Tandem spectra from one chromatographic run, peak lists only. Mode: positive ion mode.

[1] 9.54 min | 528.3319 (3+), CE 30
113.060 : 10%; 115.876 : 4%; 117.091 : 10%; 120.014 : 5%; 124.081 : 18%; 131.070 : 22%; 133.086 : 100%; 134.089 : 6%; 155.099 : 6%; 166.916 : 5%; 175.096 : 9%; 177.112 : 45%; 199.125 : 18%; 221.139 : 22%; 228.646 : 10%; 229.652 : 8%; 250.658 : 8%; 251.664 : 8%; 272.670 : 8%; 283.175 : 5%; 285.518 : 7%; 516.656 : 16%; 516.989 : 20%; 638.755 : 5%; 686.929 : 6%; 1190.634 : 5%

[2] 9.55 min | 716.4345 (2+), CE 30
102.068 : 8%; 103.039 : 75%; 103.075 : 4%; 109.057 : 7%; 113.060 : 5%; 117.091 : 9%; 129.055 : 6%; 131.070 : 15%; 133.086 : 81%; 147.066 : 18%; 175.097 : 8%; 177.112 : 29%; 191.092 : 12%; 207.639 : 6%; 221.139 : 10%; 229.652 : 14%; 235.118 : 5%; 236.642 : 4%; 243.151 : 6%; 251.664 : 12%; 273.678 : 12%; 690.404 : 6%; 698.919 : 34%; 699.419 : 19%; 699.920 : 5%; 707.921 : 12%; 708.423 : 8%; 716.436 : 100%

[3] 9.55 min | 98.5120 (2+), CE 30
53.039 : 10%; 55.055 : 13%; 56.943 : 14%; 67.870 : 59%; 70.066 : 12%; 71.049 : 11%; 72.938 : 24%; 79.055 : 25%; 81.070 : 100%; 87.004 : 31%; 96.010 : 11%; 98.512 : 13%; 109.545 : 7%; 113.174 : 7%; 113.964 : 29%; 115.964 : 8%; 131.974 : 15%

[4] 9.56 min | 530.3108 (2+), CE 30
80.055 : 14%; 87.044 : 29%; 89.060 : 100%; 90.063 : 4%; 97.425 : 3%; 102.068 : 16%; 103.039 : 2%; 117.055 : 19%; 117.091 : 7%; 124.081 : 8%; 130.086 : 3%; 131.070 : 5%; 133.086 : 67%; 134.089 : 3%; 146.093 : 3%; 155.099 : 7%; 164.105 : 3%; 175.097 : 3%; 177.112 : 30%; 199.125 : 15%; 199.628 : 3%; 205.108 : 3%; 221.139 : 14%; 221.641 : 3%; 228.644 : 3%; 243.152 : 5%; 283.173 : 3%; 499.765 : 2%

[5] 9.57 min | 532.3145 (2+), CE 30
87.044 : 78%; 89.060 : 100%; 97.425 : 15%; 102.068 : 6%; 103.039 : 40%; 103.075 : 5%; 113.060 : 5%; 117.055 : 39%; 117.091 : 5%; 131.070 : 12%; 133.086 : 57%; 134.089 : 6%; 147.065 : 6%; 155.100 : 5%; 161.080 : 5%; 175.096 : 5%; 177.112 : 19%; 199.126 : 5%; 219.121 : 5%; 221.139 : 6%; 237.077 : 5%; 243.651 : 5%; 255.211 : 4%; 501.296 : 4%; 509.805 : 10%; 514.795 : 6%; 523.803 : 8%; 532.317 : 17%

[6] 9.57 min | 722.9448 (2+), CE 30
102.068 : 10%; 113.060 : 4%; 117.091 : 8%; 124.081 : 5%; 131.070 : 7%; 133.086 : 100%; 134.089 : 3%; 155.099 : 3%; 175.097 : 6%; 177.112 : 42%; 199.125 : 9%; 207.639 : 8%; 221.139 : 23%; 229.652 : 12%; 243.152 : 9%; 251.665 : 9%; 265.165 : 5%; 273.678 : 6%; 283.174 : 6%; 309.191 : 3%; 353.217 : 4%; 722.946 : 5%; 1004.617 : 4%; 1048.645 : 4%; 1092.671 : 4%; 1136.691 : 4%; 1180.726 : 3%; 1224.754 : 3%

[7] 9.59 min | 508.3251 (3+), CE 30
117.091 : 5%; 124.081 : 13%; 131.070 : 8%; 133.086 : 100%; 134.089 : 6%; 146.094 : 8%; 155.099 : 12%; 164.105 : 7%; 175.096 : 5%; 177.112 : 47%; 199.125 : 21%; 207.638 : 6%; 221.139 : 33%; 221.640 : 5%; 229.652 : 12%; 243.152 : 14%; 251.666 : 9%; 265.165 : 8%; 273.678 : 7%; 283.176 : 6%; 285.516 : 5%; 482.298 : 6%; 482.633 : 5%; 496.975 : 14%; 497.308 : 8%; 502.650 : 5%; 591.360 : 4%; 612.882 : 4%

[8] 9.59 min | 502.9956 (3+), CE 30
117.091 : 6%; 124.081 : 9%; 131.070 : 9%; 133.086 : 100%; 134.089 : 4%; 146.094 : 7%; 155.099 : 9%; 175.097 : 6%; 177.112 : 44%; 199.125 : 16%; 199.627 : 4%; 207.639 : 5%; 221.139 : 25%; 221.640 : 5%; 229.653 : 9%; 239.149 : 4%; 243.152 : 10%; 251.665 : 8%; 265.164 : 6%; 273.678 : 7%; 283.175 : 6%; 327.201 : 3%; 722.945 : 12%; 723.447 : 12%; 723.943 : 3%; 731.458 : 18%; 731.961 : 14%; 732.461 : 5%

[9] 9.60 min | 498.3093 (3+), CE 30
103.039 : 48%; 109.057 : 8%; 117.091 : 7%; 124.081 : 14%; 129.055 : 7%; 131.070 : 16%; 133.086 : 100%; 134.089 : 8%; 147.065 : 12%; 153.083 : 6%; 155.099 : 10%; 175.097 : 10%; 177.112 : 47%; 191.091 : 7%; 199.125 : 15%; 219.123 : 6%; 221.139 : 23%; 229.652 : 10%; 243.151 : 11%; 251.665 : 9%; 265.165 : 7%; 273.679 : 6%; 480.955 : 13%; 481.289 : 12%; 481.624 : 6%; 486.635 : 6%; 486.964 : 10%; 487.296 : 7%

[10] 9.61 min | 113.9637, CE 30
67.921 : 49%; 67.925 : 100%; 69.612 : 17%; 97.423 : 78%; 98.780 : 20%

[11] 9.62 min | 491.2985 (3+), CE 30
102.068 : 27%; 103.039 : 2%; 117.091 : 4%; 124.081 : 19%; 124.582 : 3%; 131.070 : 6%; 133.086 : 100%; 133.588 : 3%; 134.089 : 5%; 146.094 : 9%; 155.099 : 21%; 164.104 : 5%; 168.107 : 7%; 175.096 : 4%; 175.613 : 3%; 177.112 : 54%; 177.614 : 3%; 178.116 : 3%; 190.121 : 3%; 199.125 : 24%; 199.627 : 5%; 221.139 : 25%; 221.641 : 3%; 239.149 : 3%; 243.152 : 5%; 265.164 : 4%; 283.175 : 8%; 327.202 : 4%

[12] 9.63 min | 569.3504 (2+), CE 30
80.055 : 9%; 87.044 : 19%; 89.060 : 100%; 102.068 : 6%; 117.055 : 17%; 117.091 : 5%; 124.081 : 6%; 131.070 : 4%; 133.086 : 67%; 155.099 : 4%; 161.081 : 4%; 177.112 : 22%; 199.125 : 5%; 205.107 : 9%; 221.139 : 12%; 229.653 : 7%; 243.151 : 4%; 243.649 : 4%; 251.666 : 7%; 265.662 : 5%; 273.678 : 4%; 283.175 : 3%; 538.325 : 4%; 546.841 : 14%; 547.340 : 6%; 560.839 : 11%; 561.341 : 5%; 569.353 : 20%

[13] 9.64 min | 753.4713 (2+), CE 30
113.060 : 5%; 117.091 : 8%; 124.081 : 6%; 131.070 : 7%; 133.086 : 100%; 134.090 : 4%; 146.094 : 4%; 155.099 : 5%; 175.096 : 5%; 177.112 : 38%; 199.126 : 6%; 207.639 : 4%; 221.139 : 15%; 229.652 : 9%; 243.151 : 5%; 251.665 : 8%; 265.165 : 4%; 273.678 : 6%; 283.175 : 5%; 295.691 : 3%; 353.217 : 3%; 744.959 : 31%; 745.461 : 22%; 745.962 : 9%; 753.473 : 61%; 1004.618 : 3%; 1092.671 : 4%; 1180.727 : 4%

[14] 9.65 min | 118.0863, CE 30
102.964 : 100%

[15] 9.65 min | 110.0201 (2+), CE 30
56.476 : 56%; 67.126 : 51%; 69.245 : 57%; 69.569 : 100%; 87.755 : 55%; 97.426 : 61%; 115.507 : 60%; 138.906 : 48%; 171.772 : 58%

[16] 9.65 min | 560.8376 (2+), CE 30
80.055 : 6%; 87.044 : 24%; 89.060 : 100%; 90.063 : 3%; 97.425 : 5%; 102.068 : 5%; 117.055 : 30%; 117.091 : 6%; 124.081 : 5%; 131.071 : 6%; 133.086 : 71%; 134.090 : 3%; 155.099 : 4%; 161.081 : 4%; 175.096 : 4%; 177.112 : 28%; 199.125 : 10%; 205.107 : 7%; 207.639 : 3%; 221.139 : 15%; 221.639 : 5%; 229.651 : 6%; 243.152 : 5%; 243.650 : 4%; 251.664 : 5%; 265.165 : 5%; 265.663 : 3%; 273.678 : 3%

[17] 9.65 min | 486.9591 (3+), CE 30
102.068 : 20%; 103.039 : 49%; 109.058 : 5%; 117.091 : 7%; 124.081 : 13%; 129.054 : 6%; 131.070 : 15%; 133.086 : 100%; 134.090 : 5%; 146.094 : 6%; 147.065 : 5%; 153.084 : 4%; 155.099 : 9%; 168.107 : 5%; 175.096 : 8%; 177.112 : 49%; 191.091 : 5%; 199.126 : 21%; 207.638 : 5%; 219.122 : 4%; 221.139 : 29%; 221.640 : 4%; 228.128 : 5%; 229.652 : 6%; 243.152 : 12%; 265.165 : 6%; 283.175 : 5%; 327.202 : 4%

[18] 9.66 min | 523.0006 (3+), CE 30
117.091 : 5%; 124.081 : 12%; 131.070 : 6%; 133.086 : 100%; 134.089 : 6%; 146.094 : 6%; 155.099 : 12%; 177.112 : 49%; 199.126 : 18%; 199.627 : 5%; 207.639 : 6%; 221.139 : 28%; 221.641 : 5%; 229.652 : 14%; 243.152 : 13%; 251.665 : 11%; 265.165 : 10%; 273.678 : 5%; 283.176 : 4%; 353.217 : 5%; 496.974 : 6%; 511.651 : 11%; 511.983 : 8%; 512.323 : 5%; 517.326 : 8%; 517.658 : 6%; 679.415 : 5%; 784.488 : 5%

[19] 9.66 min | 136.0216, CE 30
54.505 : 17%; 69.516 : 15%; 71.421 : 14%; 76.745 : 16%; 81.630 : 16%; 97.425 : 100%; 122.090 : 15%; 136.022 : 97%

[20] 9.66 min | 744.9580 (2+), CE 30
103.039 : 4%; 113.060 : 4%; 117.091 : 9%; 124.081 : 9%; 131.070 : 8%; 133.086 : 100%; 134.089 : 5%; 155.099 : 5%; 175.097 : 6%; 177.112 : 43%; 199.125 : 11%; 207.639 : 8%; 221.139 : 23%; 229.652 : 14%; 239.149 : 3%; 243.152 : 10%; 251.665 : 8%; 265.164 : 6%; 273.678 : 8%; 283.174 : 6%; 327.203 : 3%; 353.218 : 4%; 744.961 : 5%; 960.588 : 3%; 1092.676 : 4%; 1136.700 : 5%; 1180.719 : 4%; 1268.765 : 4%

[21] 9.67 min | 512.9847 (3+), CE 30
117.091 : 8%; 124.081 : 8%; 129.055 : 8%; 131.070 : 16%; 133.086 : 100%; 146.094 : 8%; 147.065 : 12%; 153.083 : 6%; 155.099 : 8%; 175.096 : 10%; 177.112 : 43%; 178.115 : 6%; 191.092 : 8%; 199.126 : 11%; 221.138 : 20%; 221.640 : 6%; 229.652 : 7%; 243.152 : 12%; 251.666 : 8%; 258.654 : 7%; 265.165 : 8%; 273.677 : 6%; 495.631 : 8%; 495.966 : 11%; 501.307 : 13%; 501.640 : 13%; 501.973 : 6%; 507.308 : 6%

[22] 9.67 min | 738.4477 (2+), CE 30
102.068 : 10%; 103.039 : 73%; 113.060 : 5%; 117.091 : 9%; 124.081 : 6%; 131.070 : 13%; 133.086 : 100%; 134.089 : 5%; 146.094 : 4%; 147.066 : 7%; 155.099 : 5%; 175.097 : 7%; 177.112 : 36%; 191.092 : 5%; 199.126 : 4%; 207.640 : 4%; 221.138 : 11%; 229.652 : 7%; 235.118 : 6%; 243.152 : 4%; 251.665 : 6%; 258.655 : 6%; 273.679 : 4%; 721.425 : 6%; 729.935 : 25%; 730.440 : 14%; 730.936 : 6%; 738.449 : 71%

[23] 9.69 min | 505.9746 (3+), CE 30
111.073 : 2%; 113.060 : 2%; 117.091 : 4%; 124.081 : 19%; 131.070 : 7%; 133.086 : 100%; 134.089 : 4%; 146.094 : 10%; 155.099 : 19%; 155.601 : 3%; 164.104 : 7%; 168.107 : 5%; 175.097 : 5%; 177.112 : 54%; 177.614 : 3%; 178.115 : 3%; 190.120 : 3%; 199.125 : 21%; 199.626 : 3%; 219.123 : 2%; 221.139 : 23%; 221.640 : 3%; 239.149 : 4%; 243.152 : 5%; 265.165 : 4%; 283.176 : 6%; 327.202 : 3%; 371.229 : 2%

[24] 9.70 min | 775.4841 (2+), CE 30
113.059 : 5%; 117.091 : 8%; 124.081 : 7%; 131.070 : 8%; 133.086 : 100%; 134.089 : 4%; 146.094 : 4%; 155.099 : 5%; 175.096 : 7%; 177.112 : 37%; 199.125 : 5%; 207.638 : 7%; 221.139 : 15%; 229.651 : 12%; 243.151 : 5%; 251.664 : 11%; 265.164 : 5%; 273.677 : 7%; 283.176 : 6%; 295.691 : 6%; 758.959 : 4%; 766.972 : 37%; 767.473 : 24%; 767.970 : 7%; 775.486 : 75%; 1180.730 : 4%; 1224.763 : 4%; 1268.779 : 4%

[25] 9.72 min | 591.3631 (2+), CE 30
87.040 : 3%; 87.046 : 11%; 89.056 : 14%; 89.062 : 47%; 97.424 : 2%; 102.070 : 4%; 117.057 : 8%; 117.093 : 3%; 131.073 : 3%; 133.088 : 39%; 177.112 : 18%; 199.125 : 3%; 205.107 : 5%; 221.139 : 7%; 229.652 : 6%; 243.151 : 4%; 243.650 : 4%; 251.664 : 5%; 265.167 : 2%; 273.680 : 4%; 343.166 : 100%; 344.170 : 10%; 466.234 : 6%; 467.242 : 4%; 568.855 : 6%; 569.353 : 3%; 582.852 : 9%; 583.353 : 4%

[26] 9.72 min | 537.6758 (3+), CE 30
117.055 : 7%; 117.091 : 6%; 124.081 : 13%; 131.070 : 7%; 133.086 : 100%; 134.089 : 6%; 146.094 : 7%; 155.099 : 8%; 175.097 : 5%; 177.112 : 51%; 199.125 : 16%; 207.639 : 9%; 221.139 : 30%; 221.640 : 5%; 229.652 : 13%; 243.152 : 13%; 251.665 : 10%; 265.165 : 9%; 273.678 : 9%; 283.177 : 6%; 300.191 : 5%; 353.217 : 5%; 511.649 : 6%; 511.984 : 6%; 526.331 : 6%; 526.661 : 6%; 532.002 : 7%; 740.466 : 5%

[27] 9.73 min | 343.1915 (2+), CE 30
67.802 : 11%; 67.806 : 19%; 88.023 : 16%; 89.060 : 48%; 97.421 : 5%; 97.427 : 14%; 110.036 : 100%; 110.538 : 14%; 133.086 : 19%; 149.024 : 10%; 154.063 : 8%; 176.076 : 9%; 193.049 : 28%; 195.123 : 31%; 207.094 : 10%; 229.107 : 68%; 229.609 : 17%; 237.076 : 20%; 281.102 : 36%; 282.105 : 5%; 325.127 : 43%; 326.131 : 6%; 326.165 : 12%; 326.667 : 7%; 369.156 : 18%; 413.179 : 8%; 457.205 : 16%; 458.215 : 5%

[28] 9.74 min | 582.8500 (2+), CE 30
87.044 : 23%; 89.060 : 100%; 90.063 : 4%; 102.068 : 5%; 117.055 : 20%; 117.091 : 10%; 124.081 : 5%; 131.070 : 4%; 133.086 : 68%; 134.089 : 3%; 155.099 : 4%; 161.081 : 4%; 175.096 : 3%; 177.112 : 29%; 199.126 : 8%; 205.107 : 11%; 207.638 : 4%; 221.139 : 18%; 221.639 : 5%; 229.652 : 5%; 243.151 : 6%; 243.649 : 6%; 249.133 : 3%; 251.666 : 3%; 265.165 : 4%; 265.662 : 4%; 283.176 : 3%; 327.202 : 3%

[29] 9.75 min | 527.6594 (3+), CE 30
117.091 : 5%; 124.081 : 11%; 129.055 : 7%; 131.070 : 15%; 133.086 : 100%; 134.089 : 9%; 146.094 : 6%; 147.065 : 10%; 155.099 : 10%; 175.097 : 10%; 177.112 : 49%; 178.116 : 5%; 191.092 : 6%; 199.125 : 13%; 199.627 : 7%; 221.138 : 23%; 221.641 : 6%; 229.652 : 10%; 243.152 : 12%; 251.665 : 7%; 265.165 : 6%; 273.677 : 7%; 510.307 : 8%; 510.639 : 8%; 510.974 : 5%; 515.982 : 11%; 516.317 : 8%; 516.648 : 7%

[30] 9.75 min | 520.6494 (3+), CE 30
111.072 : 3%; 117.091 : 6%; 124.081 : 19%; 131.070 : 7%; 133.086 : 100%; 133.588 : 3%; 134.089 : 4%; 146.094 : 10%; 153.599 : 3%; 155.099 : 19%; 155.601 : 4%; 164.105 : 7%; 168.107 : 6%; 175.096 : 4%; 177.112 : 62%; 177.614 : 5%; 178.115 : 3%; 190.120 : 2%; 197.626 : 2%; 199.125 : 25%; 199.627 : 5%; 221.139 : 28%; 221.640 : 4%; 239.149 : 4%; 243.151 : 8%; 265.165 : 6%; 283.175 : 7%; 327.201 : 3%

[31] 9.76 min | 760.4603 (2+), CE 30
113.060 : 5%; 117.091 : 9%; 124.080 : 6%; 131.070 : 14%; 133.086 : 83%; 146.094 : 4%; 147.065 : 7%; 155.099 : 4%; 175.097 : 8%; 177.112 : 35%; 207.124 : 3%; 207.639 : 7%; 221.138 : 10%; 229.652 : 5%; 235.118 : 5%; 236.642 : 5%; 251.664 : 7%; 258.655 : 5%; 265.165 : 5%; 273.679 : 5%; 283.176 : 4%; 302.681 : 4%; 327.203 : 4%; 751.948 : 45%; 752.451 : 24%; 752.952 : 5%; 760.461 : 100%; 1194.715 : 4%

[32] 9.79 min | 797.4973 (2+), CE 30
113.060 : 4%; 117.091 : 8%; 124.081 : 8%; 131.070 : 8%; 133.086 : 100%; 134.089 : 4%; 146.094 : 4%; 155.099 : 4%; 175.096 : 5%; 177.112 : 39%; 199.125 : 5%; 207.638 : 4%; 221.139 : 13%; 229.652 : 9%; 243.152 : 5%; 251.665 : 8%; 265.165 : 4%; 273.678 : 7%; 283.176 : 5%; 295.691 : 3%; 788.986 : 35%; 789.487 : 26%; 789.989 : 8%; 797.498 : 75%; 1136.703 : 4%; 1224.745 : 4%; 1268.776 : 4%; 1312.811 : 4%

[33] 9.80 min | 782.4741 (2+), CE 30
113.059 : 6%; 116.070 : 9%; 117.091 : 9%; 124.080 : 5%; 129.055 : 4%; 131.070 : 14%; 133.086 : 92%; 134.090 : 5%; 147.065 : 9%; 175.097 : 7%; 177.112 : 33%; 191.091 : 7%; 193.050 : 5%; 207.639 : 4%; 221.137 : 13%; 229.652 : 11%; 243.151 : 6%; 251.665 : 7%; 258.654 : 8%; 273.680 : 5%; 283.174 : 5%; 295.692 : 4%; 764.962 : 13%; 765.451 : 8%; 773.962 : 24%; 774.462 : 9%; 774.960 : 6%; 782.476 : 100%

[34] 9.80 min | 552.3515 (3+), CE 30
117.091 : 6%; 124.081 : 16%; 131.071 : 6%; 133.086 : 100%; 146.094 : 7%; 155.099 : 12%; 177.112 : 49%; 199.126 : 19%; 207.639 : 7%; 221.139 : 28%; 221.640 : 6%; 229.652 : 15%; 243.152 : 16%; 251.665 : 12%; 265.165 : 10%; 273.679 : 8%; 285.516 : 5%; 295.692 : 7%; 353.217 : 5%; 526.326 : 7%; 526.661 : 7%; 532.001 : 5%; 541.002 : 11%; 541.335 : 12%; 546.677 : 11%; 547.011 : 12%; 709.447 : 6%; 731.460 : 4%

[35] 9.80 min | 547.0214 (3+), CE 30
117.091 : 6%; 124.081 : 11%; 131.070 : 7%; 133.086 : 100%; 134.089 : 5%; 146.094 : 5%; 155.099 : 10%; 164.105 : 4%; 175.097 : 6%; 177.112 : 47%; 199.125 : 16%; 199.627 : 4%; 207.639 : 4%; 221.139 : 27%; 221.640 : 5%; 229.652 : 11%; 243.152 : 13%; 251.665 : 8%; 265.165 : 8%; 273.678 : 7%; 283.175 : 5%; 327.201 : 4%; 397.246 : 4%; 788.987 : 9%; 789.483 : 7%; 797.500 : 18%; 798.001 : 13%; 798.500 : 6%

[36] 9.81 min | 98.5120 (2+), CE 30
52.722 : 6%; 55.055 : 9%; 57.430 : 6%; 57.935 : 10%; 67.854 : 22%; 67.858 : 38%; 70.066 : 17%; 70.623 : 6%; 71.050 : 8%; 72.938 : 16%; 79.055 : 30%; 81.070 : 100%; 87.004 : 32%; 90.948 : 11%; 98.512 : 7%; 113.964 : 16%; 116.972 : 11%; 131.974 : 11%

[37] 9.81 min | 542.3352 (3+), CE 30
117.091 : 6%; 124.081 : 10%; 129.055 : 8%; 131.070 : 15%; 133.086 : 100%; 134.089 : 8%; 146.094 : 6%; 147.065 : 9%; 155.099 : 9%; 168.107 : 5%; 175.097 : 10%; 177.112 : 43%; 191.091 : 7%; 199.125 : 14%; 221.139 : 21%; 221.639 : 6%; 229.652 : 6%; 236.641 : 6%; 243.152 : 8%; 251.665 : 11%; 273.679 : 6%; 283.175 : 7%; 524.984 : 11%; 525.317 : 9%; 530.657 : 10%; 530.990 : 12%; 531.322 : 8%; 536.662 : 6%

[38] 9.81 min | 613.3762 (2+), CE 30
87.044 : 22%; 89.060 : 100%; 102.067 : 7%; 117.055 : 19%; 117.091 : 8%; 124.080 : 5%; 131.070 : 5%; 133.086 : 69%; 161.081 : 4%; 177.112 : 23%; 199.125 : 4%; 205.107 : 11%; 207.638 : 6%; 221.139 : 14%; 221.636 : 5%; 229.652 : 7%; 243.151 : 5%; 243.649 : 4%; 251.665 : 7%; 265.662 : 7%; 273.678 : 5%; 287.675 : 4%; 590.868 : 13%; 591.370 : 6%; 604.865 : 16%; 605.369 : 5%; 613.379 : 38%; 872.537 : 4%

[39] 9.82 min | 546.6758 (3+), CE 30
117.091 : 7%; 124.081 : 11%; 131.070 : 8%; 133.086 : 100%; 134.089 : 4%; 146.094 : 7%; 155.099 : 12%; 175.097 : 5%; 177.112 : 52%; 199.125 : 18%; 207.639 : 6%; 221.139 : 33%; 221.641 : 5%; 229.652 : 13%; 239.150 : 4%; 243.152 : 13%; 243.653 : 4%; 251.665 : 12%; 265.164 : 8%; 270.840 : 4%; 273.678 : 5%; 283.176 : 5%; 295.692 : 4%; 309.190 : 4%; 353.217 : 5%; 788.989 : 5%; 797.497 : 9%; 798.002 : 6%

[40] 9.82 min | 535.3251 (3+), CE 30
117.091 : 5%; 124.081 : 17%; 131.070 : 8%; 133.086 : 100%; 133.588 : 3%; 134.089 : 5%; 144.594 : 2%; 146.094 : 11%; 155.099 : 21%; 155.601 : 3%; 164.105 : 8%; 166.608 : 3%; 168.107 : 6%; 175.097 : 4%; 175.613 : 3%; 177.112 : 66%; 177.614 : 4%; 178.116 : 3%; 190.121 : 3%; 199.125 : 25%; 199.627 : 4%; 221.139 : 29%; 221.641 : 3%; 239.150 : 3%; 243.152 : 11%; 265.164 : 5%; 283.176 : 7%; 327.202 : 3%

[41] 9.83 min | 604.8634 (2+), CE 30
87.044 : 23%; 89.060 : 100%; 90.063 : 3%; 97.426 : 5%; 102.068 : 7%; 113.060 : 3%; 117.055 : 19%; 117.091 : 5%; 124.081 : 4%; 131.070 : 4%; 133.086 : 70%; 155.099 : 3%; 161.081 : 4%; 175.097 : 3%; 177.112 : 29%; 199.126 : 8%; 205.108 : 10%; 207.639 : 3%; 221.138 : 12%; 229.653 : 5%; 243.151 : 7%; 243.650 : 5%; 249.133 : 4%; 251.665 : 4%; 265.165 : 3%; 265.662 : 4%; 283.176 : 4%; 590.867 : 3%

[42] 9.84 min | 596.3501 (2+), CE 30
87.044 : 32%; 89.060 : 100%; 97.426 : 12%; 102.068 : 14%; 111.073 : 4%; 113.060 : 5%; 117.054 : 16%; 117.091 : 6%; 124.081 : 9%; 131.071 : 6%; 133.086 : 71%; 146.094 : 6%; 155.099 : 11%; 164.105 : 4%; 175.096 : 5%; 177.112 : 48%; 178.116 : 3%; 199.125 : 19%; 205.108 : 6%; 221.138 : 22%; 221.640 : 5%; 243.151 : 7%; 283.175 : 3%; 327.202 : 3%; 464.287 : 3%; 612.085 : 3%; 927.092 : 3%; 939.397 : 3%

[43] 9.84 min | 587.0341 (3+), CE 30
122.641 : 6%; 124.080 : 11%; 131.070 : 22%; 133.086 : 100%; 134.089 : 11%; 134.232 : 6%; 146.094 : 9%; 155.099 : 10%; 175.096 : 7%; 177.112 : 48%; 221.139 : 15%; 228.644 : 15%; 229.652 : 13%; 243.153 : 10%; 250.658 : 9%; 251.665 : 7%; 265.166 : 8%; 294.683 : 7%; 305.194 : 10%; 575.352 : 30%; 575.689 : 29%; 576.023 : 8%; 708.441 : 8%; 753.477 : 8%; 1646.997 : 10%

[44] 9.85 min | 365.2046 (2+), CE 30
67.868 : 14%; 88.023 : 11%; 89.060 : 38%; 97.425 : 7%; 110.036 : 100%; 110.538 : 8%; 133.086 : 14%; 149.024 : 6%; 176.076 : 5%; 177.112 : 4%; 193.049 : 18%; 195.123 : 13%; 198.089 : 5%; 207.095 : 4%; 229.108 : 15%; 237.076 : 12%; 251.120 : 45%; 251.622 : 13%; 259.633 : 4%; 273.133 : 15%; 273.636 : 4%; 281.103 : 22%; 325.128 : 20%; 348.178 : 13%; 348.679 : 8%; 369.155 : 20%; 413.180 : 6%; 501.235 : 4%

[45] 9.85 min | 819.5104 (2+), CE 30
113.060 : 6%; 117.091 : 10%; 124.081 : 7%; 131.070 : 8%; 133.086 : 100%; 134.089 : 6%; 146.094 : 3%; 155.099 : 6%; 175.096 : 5%; 177.112 : 42%; 199.125 : 5%; 207.639 : 5%; 221.139 : 16%; 229.651 : 8%; 243.151 : 6%; 251.665 : 7%; 273.678 : 6%; 283.176 : 5%; 295.692 : 5%; 327.201 : 3%; 810.998 : 32%; 811.500 : 28%; 812.000 : 8%; 819.511 : 74%; 1048.650 : 3%; 1136.703 : 4%; 1180.732 : 4%; 1268.787 : 3%

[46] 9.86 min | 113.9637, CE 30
51.594 : 11%; 67.824 : 100%; 76.090 : 12%; 77.121 : 12%; 90.822 : 11%; 97.425 : 56%; 108.018 : 11%; 109.794 : 12%

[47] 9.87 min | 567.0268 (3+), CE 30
117.091 : 6%; 124.081 : 12%; 131.070 : 7%; 133.086 : 100%; 134.089 : 5%; 146.094 : 6%; 155.099 : 10%; 175.097 : 6%; 177.112 : 50%; 199.125 : 16%; 207.639 : 8%; 221.139 : 31%; 229.652 : 16%; 243.152 : 14%; 251.665 : 13%; 265.165 : 7%; 270.841 : 5%; 273.678 : 9%; 283.175 : 5%; 285.515 : 6%; 295.692 : 5%; 314.867 : 5%; 555.677 : 10%; 556.011 : 8%; 561.353 : 11%; 561.687 : 9%; 562.020 : 5%; 828.522 : 4%

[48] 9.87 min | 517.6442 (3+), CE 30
109.057 : 7%; 117.091 : 10%; 124.081 : 10%; 129.055 : 8%; 131.071 : 16%; 133.086 : 100%; 134.089 : 9%; 147.065 : 15%; 153.083 : 6%; 155.099 : 8%; 164.105 : 6%; 175.097 : 10%; 177.112 : 48%; 191.092 : 11%; 199.125 : 10%; 206.117 : 8%; 221.139 : 21%; 221.641 : 7%; 228.128 : 6%; 229.652 : 7%; 235.119 : 11%; 236.642 : 6%; 243.152 : 10%; 258.655 : 8%; 280.668 : 7%; 283.176 : 6%; 294.167 : 6%; 512.307 : 8%

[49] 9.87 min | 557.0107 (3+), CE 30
117.091 : 6%; 124.081 : 11%; 129.054 : 7%; 131.070 : 15%; 133.086 : 100%; 134.089 : 6%; 146.094 : 8%; 147.065 : 10%; 155.099 : 5%; 175.097 : 13%; 177.112 : 47%; 178.116 : 7%; 191.092 : 7%; 199.125 : 16%; 199.627 : 6%; 207.639 : 7%; 221.139 : 23%; 221.640 : 6%; 229.653 : 8%; 243.153 : 9%; 251.665 : 10%; 265.165 : 8%; 273.678 : 6%; 539.659 : 7%; 539.992 : 6%; 545.332 : 8%; 545.664 : 13%; 546.000 : 6%

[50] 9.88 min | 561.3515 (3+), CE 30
117.091 : 7%; 124.081 : 14%; 131.070 : 7%; 133.086 : 100%; 134.089 : 5%; 146.094 : 5%; 155.099 : 10%; 164.105 : 4%; 168.107 : 4%; 175.096 : 5%; 177.112 : 49%; 199.126 : 16%; 199.627 : 4%; 207.639 : 5%; 221.139 : 31%; 221.641 : 5%; 229.652 : 13%; 243.152 : 15%; 251.665 : 12%; 265.165 : 9%; 273.679 : 6%; 283.175 : 8%; 353.218 : 4%; 397.245 : 4%; 811.001 : 4%; 811.500 : 6%; 819.511 : 13%; 820.013 : 11%

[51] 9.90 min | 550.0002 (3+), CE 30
117.091 : 5%; 124.081 : 20%; 131.070 : 7%; 133.086 : 100%; 134.089 : 6%; 146.094 : 13%; 155.099 : 18%; 155.601 : 3%; 164.104 : 10%; 168.107 : 6%; 175.096 : 6%; 175.613 : 3%; 177.112 : 60%; 177.614 : 4%; 178.116 : 3%; 190.120 : 2%; 197.625 : 3%; 199.125 : 27%; 199.627 : 5%; 221.138 : 29%; 221.641 : 4%; 239.149 : 3%; 243.151 : 10%; 251.092 : 3%; 265.165 : 4%; 283.175 : 7%; 309.192 : 2%; 327.202 : 3%

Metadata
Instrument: Thermo Scientific Q Exactive Plus
